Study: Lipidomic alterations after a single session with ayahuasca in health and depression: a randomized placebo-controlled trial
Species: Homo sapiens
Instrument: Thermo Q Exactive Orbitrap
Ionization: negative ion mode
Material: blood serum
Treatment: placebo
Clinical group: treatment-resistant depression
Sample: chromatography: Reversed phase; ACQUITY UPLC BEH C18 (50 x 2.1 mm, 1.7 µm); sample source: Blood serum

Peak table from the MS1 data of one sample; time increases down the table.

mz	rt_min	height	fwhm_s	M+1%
772.9738	13.49	1.1e6	17	-
376.9975	13.49	7.7e5	15	-
302.9989	13.49	6.8e5	30	-
217.0029	13.50	2.3e8	28	7
614.9844	13.50	5.2e6	17	21
517.0036	13.50	3.1e6	16	32
343.0369	13.50	1.2e6	17	33
681.0099	13.50	8.1e5	9	40
379.0033	13.50	6.8e5	10	-
756.9956	13.50	6.0e5	12	35
220.9958	13.51	4.8e6	28	-
696.9875	13.51	2.2e6	15	-
690.9704	13.51	1.2e6	15	28
778.5863	13.51	8.6e5	4	46
674.9927	13.51	6.6e5	8	31
775.6124	13.51	6.6e5	4	-
443.0154	13.51	5.0e5	9	-
554.9719	13.51	4.9e5	10	-
375.9955	13.52	3.9e6	20	-
234.9756	13.52	8.6e5	32	-
224.9927	13.53	5.3e5	23	-
217.0869	13.55	6.7e5	13	-
197.9631	13.55	5.2e5	8	-
536.2713	13.55	5.0e5	7	-
217.0900	13.56	5.2e5	17	-
854.9764	13.60	4.9e5	17	-
659.5498	13.63	8.7e5	3	41
217.0139	13.64	1.2e6	8	-
134.8650	13.64	7.0e5	14	-
217.0171	13.64	5.4e5	6	-
132.8678	13.66	1.0e6	14	-
216.9184	13.67	5.1e5	13	-
254.9493	13.76	1.0e6	6	-
276.9312	13.76	9.6e5	6	-
194.9280	13.76	8.9e5	7	-
200.9451	13.78	5.3e5	7	-
146.9659	13.81	2.4e7	12	-
169.9287	13.81	1.5e6	14	-
